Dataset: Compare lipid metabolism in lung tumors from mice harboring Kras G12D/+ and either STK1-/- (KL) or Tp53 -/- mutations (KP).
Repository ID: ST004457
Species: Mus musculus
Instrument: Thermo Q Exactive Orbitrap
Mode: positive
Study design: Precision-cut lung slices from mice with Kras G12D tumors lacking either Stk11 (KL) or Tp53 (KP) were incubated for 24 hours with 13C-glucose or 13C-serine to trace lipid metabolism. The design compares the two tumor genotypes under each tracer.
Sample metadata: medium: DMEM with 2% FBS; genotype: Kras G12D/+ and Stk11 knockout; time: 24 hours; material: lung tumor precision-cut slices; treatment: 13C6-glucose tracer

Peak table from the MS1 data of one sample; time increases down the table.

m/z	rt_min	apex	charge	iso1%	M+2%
578.523	15.87	8.0e5	-	-	-
889.760	15.89	1.1e6	-	-	-
744.650	15.89	1.1e6	1	45	-
863.743	15.89	9.2e5	-	-	-
930.840	15.90	1.1e6	-	-	-
947.710	15.91	1.1e6	1	68	29
944.760	15.93	3.2e6	-	-	-
680.634	15.94	1.5e6	1	56	18
943.757	15.97	8.5e6	-	-	-
720.650	15.97	1.7e6	1	45	-
915.775	15.97	1.4e6	-	-	-
950.719	15.97	1.2e6	1	64	-
886.786	15.98	8.2e6	1	66	22
931.772	15.98	5.1e6	1	63	-
981.788	15.98	1.3e6	1	66	-
899.766	15.98	1.3e6	1	64	-
871.706	15.98	1.2e6	-	-	-
979.772	15.98	9.2e5	-	-	-
975.820	16.00	7.9e6	-	-	-
854.759	16.00	7.3e6	1	71	22
887.824	16.00	1.6e6	1	39	-
837.730	16.01	1.1e6	-	-	-
892.798	16.01	8.3e5	-	-	-
836.807	16.01	1.6e6	-	-	-
551.503	16.02	3.8e6	-	-	-
862.785	16.02	1.3e6	-	-	-
1682.517	16.02	1.0e6	1	33	-
853.784	16.02	8.4e5	-	-	-
870.702	16.03	3.6e6	1	38	-
876.704	16.03	2.6e6	1	64	-
1684.462	16.03	2.2e6	1	96	71
933.779	16.03	1.1e6	-	-	-
1738.510	16.03	8.3e5	-	-	-
576.507	16.05	3.1e6	1	15	-
1679.506	16.07	3.2e6	1	127	74
1734.557	16.07	1.7e6	1	61	-
1758.556	16.07	8.0e5	-	-	-
869.699	16.08	5.6e6	-	-	-
890.792	16.08	2.3e6	1	60	-
666.675	16.08	1.5e6	1	43	28
1739.512	16.08	1.0e6	-	-	-
877.767	16.08	1.0e6	-	-	-
881.780	16.08	9.9e5	-	-	-
1687.473	16.08	8.0e5	-	-	-
575.503	16.08	7.4e6	-	-	-
879.783	16.08	2.7e6	-	-	-
700.598	16.08	1.0e6	-	-	-
728.634	16.08	9.5e5	-	-	-
744.592	16.09	5.6e6	1	58	12
852.782	16.09	4.5e6	-	-	-
727.565	16.09	4.0e6	1	62	19
886.821	16.09	2.1e6	-	-	-
873.694	16.09	1.7e6	1	65	24
958.792	16.09	9.1e5	-	-	-
552.507	16.10	1.6e6	1	28	-
1733.554	16.10	1.3e6	-	-	-
878.780	16.11	3.9e6	-	-	-
856.735	16.11	1.7e6	-	-	-
699.595	16.12	1.6e6	-	-	-
834.737	16.12	8.7e5	-	-	-
833.733	16.15	1.7e6	-	-	-
830.724	16.15	1.5e6	1	65	-
947.745	16.15	1.1e6	-	-	-
964.780	16.15	7.9e5	-	-	-
810.754	16.16	2.4e6	1	53	22
839.744	16.16	1.3e6	1	55	-
630.618	16.16	8.9e5	-	-	-
933.731	16.16	8.5e5	-	-	-
930.759	16.17	1.8e6	-	-	-
980.865	16.17	1.7e6	1	63	-
885.811	16.17	1.2e6	-	-	-
928.775	16.18	8.9e6	1	60	-
891.776	16.18	1.9e6	1	51	-
955.845	16.18	1.1e6	-	-	-
857.740	16.19	9.6e5	-	-	-
930.782	16.21	1.9e6	-	-	-
678.675	16.22	5.3e6	1	52	19
660.665	16.22	3.9e6	1	47	19
837.810	16.23	1.1e6	-	-	-
622.649	16.24	1.0e6	1	43	-
935.825	16.24	9.9e5	-	-	-
570.524	16.26	3.9e6	1	42	10
1000.735	16.26	2.7e6	1	66	-
923.710	16.26	2.3e6	-	-	-
553.498	16.26	1.7e6	1	41	-
997.726	16.26	1.4e6	1	79	-
927.722	16.26	1.2e6	-	-	-
916.778	16.26	9.2e5	-	-	-
972.782	16.27	8.2e5	-	-	-
924.775	16.28	1.3e6	-	-	-
640.678	16.28	9.8e5	1	44	68
924.713	16.28	1.5e6	-	-	-
881.742	16.28	8.4e5	1	41	-
958.822	16.29	4.1e6	1	65	-
926.721	16.29	2.5e6	-	-	-
934.821	16.29	1.7e6	-	-	-
883.748	16.30	1.3e6	-	-	-
936.801	16.32	2.5e6	1	69	-
951.723	16.32	1.7e6	1	31	-
960.828	16.32	1.0e6	-	-	-
852.704	16.33	2.4e6	-	-	-
911.790	16.33	1.9e6	-	-	-
851.762	16.33	1.8e6	1	79	-
992.900	16.33	9.7e5	-	-	-
950.720	16.35	2.6e6	-	-	-
998.817	16.35	6.4e6	1	80	-
809.733	16.35	3.4e6	-	-	-
947.710	16.35	1.3e6	1	89	-
687.623	16.35	1.1e6	-	-	-
849.756	16.36	7.4e6	1	27	-
853.707	16.36	1.2e6	-	-	-
589.516	16.36	9.4e5	1	52	-
712.602	16.37	1.0e6	1	54	-
853.769	16.38	1.8e6	-	-	-
855.777	16.38	1.4e6	-	-	-
857.783	16.38	1.2e6	-	-	-
1024.833	16.38	1.1e6	1	71	-
954.839	16.39	4.2e6	-	-	-
911.825	16.39	3.2e6	1	38	-
806.723	16.39	2.6e6	1	55	20
849.695	16.39	2.0e6	1	58	23
810.737	16.39	1.8e6	-	-	-
865.759	16.39	1.4e6	-	-	-
1022.818	16.39	7.9e5	-	-	-
856.780	16.41	1.1e6	-	-	-
906.829	16.42	1.3e6	-	-	-
793.791	16.42	2.3e6	-	-	-
1000.823	16.42	2.0e6	-	-	-
797.804	16.42	1.4e6	-	-	-
801.818	16.42	1.0e6	-	-	-
811.740	16.43	8.4e5	1	61	-
953.757	16.44	5.5e6	-	-	-
792.788	16.44	1.6e6	-	-	-
970.735	16.44	9.8e5	-	-	-
919.716	16.45	4.5e6	-	-	-
777.737	16.45	4.2e6	1	70	-
789.778	16.45	2.6e6	-	-	-
799.812	16.45	1.2e6	1	52	-
842.767	16.45	1.2e6	-	-	-
909.779	16.45	1.1e6	-	-	-
881.760	16.45	8.6e5	-	-	-
781.751	16.46	4.2e6	1	63	87
775.731	16.46	3.7e6	1	71	-
785.764	16.46	2.9e6	1	61	91
795.798	16.46	1.7e6	-	-	-
794.795	16.47	1.2e6	-	-	-
928.796	16.48	2.7e6	-	-	-
784.761	16.48	2.0e6	-	-	-
841.765	16.48	1.8e6	-	-	-
689.630	16.48	1.6e6	1	48	73
798.808	16.48	1.0e6	-	-	-
779.744	16.49	4.3e6	1	69	-
1128.316	16.49	3.2e6	-	-	-
791.784	16.49	2.7e6	-	-	-
920.719	16.49	2.6e6	1	32	-
863.746	16.49	2.4e6	1	55	-
790.781	16.49	1.7e6	-	-	-
940.808	16.49	1.6e6	-	-	-
684.613	16.49	1.5e6	1	40	58
688.627	16.49	1.0e6	-	-	-
796.801	16.49	1.0e6	-	-	-
908.776	16.49	3.7e6	-	-	-
1130.315	16.49	3.3e6	1	70	43
538.528	16.49	1.1e6	-	-	-
776.673	16.49	9.3e5	-	-	-
585.524	16.49	8.4e5	1	44	-
563.540	16.50	1.5e6	1	47	-
860.798	16.51	4.9e6	1	22	-
913.761	16.51	2.2e6	-	-	-
929.800	16.51	1.6e6	-	-	-
893.792	16.51	9.5e5	-	-	-
1129.316	16.53	3.2e6	-	-	-
957.787	16.53	1.2e6	-	-	-
978.761	16.54	3.1e6	-	-	-
879.776	16.54	8.1e5	-	-	-
537.524	16.56	2.8e6	-	-	-
993.733	16.56	8.6e5	-	-	-
529.498	16.57	4.7e6	1	39	-
977.758	16.58	3.3e6	-	-	-
914.816	16.58	2.0e6	1	63	-
932.827	16.58	1.2e6	-	-	-
941.812	16.58	1.1e6	1	57	-
546.524	16.59	4.8e6	1	38	9
809.491	16.60	9.7e5	1	42	-
907.772	16.61	6.9e6	-	-	-
976.735	16.61	2.8e6	-	-	-
973.725	16.61	2.2e6	1	86	30
914.763	16.61	1.4e6	-	-	-
979.765	16.61	1.1e6	-	-	-
866.808	16.62	1.7e6	1	31	-
713.639	16.63	1.8e6	-	-	-
923.746	16.63	1.4e6	-	-	-
863.691	16.64	4.3e6	-	-	-
787.655	16.66	2.0e6	1	68	43
986.853	16.66	1.1e6	-	-	-
864.695	16.67	2.7e6	1	41	-
784.644	16.68	1.5e6	1	54	29
710.629	16.68	1.3e6	-	-	-
859.749	16.68	1.2e6	-	-	-
885.673	16.68	1.1e6	-	-	-
